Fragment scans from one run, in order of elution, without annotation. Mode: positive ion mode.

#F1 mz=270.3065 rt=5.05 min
95.065 15
116.975 12
175.926 6
176.043 7
186.208 24
188.217 7
188.903 12
204.088 7
207.026 6
270.307 100

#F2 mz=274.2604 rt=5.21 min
88.057 100
97.056 44
116.094 37
123.056 49
155.091 65
155.156 47
162.926 45
177.942 50
212.935 90
254.213 59

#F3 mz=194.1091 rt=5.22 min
98.041 5
107.033 100
108.037 13
116.920 6
118.914 5
123.946 5
135.029 96
145.959 6
185.009 5
194.109 6

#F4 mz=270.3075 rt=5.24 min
86.039 3
102.112 5
108.075 3
128.934 3
144.919 3
158.970 3
186.209 26
256.100 3
267.932 3
270.307 100

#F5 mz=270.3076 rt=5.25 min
85.082 4
100.096 1
102.111 5
117.052 2
180.871 1
184.193 2
186.210 43
187.210 4
211.110 2
270.307 100

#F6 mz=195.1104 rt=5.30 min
79.036 8
98.043 5
107.032 51
108.033 8
135.029 100
138.084 6
150.072 6
166.084 9
166.107 7

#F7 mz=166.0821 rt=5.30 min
84.942 100
102.952 18
103.034 14
109.024 8
111.028 8
120.063 33
121.063 6
148.070 7
156.018 8

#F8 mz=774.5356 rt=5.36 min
304.901 10
328.840 6
354.944 8
370.825 7
430.236 7
432.875 10
437.190 100
438.193 18
439.194 11
558.775 7

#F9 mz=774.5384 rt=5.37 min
136.001 9
158.948 10
226.942 19
232.897 7
300.897 8
314.198 8
378.880 10
388.848 8
437.193 100
438.193 47

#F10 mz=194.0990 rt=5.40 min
77.022 12
95.031 11
98.044 10
98.921 10
107.033 67
124.097 9
134.013 12
135.029 100
136.035 12
149.047 9

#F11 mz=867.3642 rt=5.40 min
192.913 11
203.088 10
226.941 19
411.180 10
452.924 11
453.163 100
454.164 29
455.833 10
753.166 11
762.752 11

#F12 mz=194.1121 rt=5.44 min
84.940 7
100.974 6
107.032 30
121.068 7
124.976 7
135.028 100
136.029 11
136.071 6
136.917 6
143.034 10

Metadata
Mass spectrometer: maXis
Study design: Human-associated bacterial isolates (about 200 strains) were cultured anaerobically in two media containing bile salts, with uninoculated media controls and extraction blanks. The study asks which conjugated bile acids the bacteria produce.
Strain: Lactobacillus gasseri EX336960VC06
Medium: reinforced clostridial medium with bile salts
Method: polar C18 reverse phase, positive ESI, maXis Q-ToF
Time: 72 h anaerobic incubation
Extract: methanol
Run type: medium control
Title: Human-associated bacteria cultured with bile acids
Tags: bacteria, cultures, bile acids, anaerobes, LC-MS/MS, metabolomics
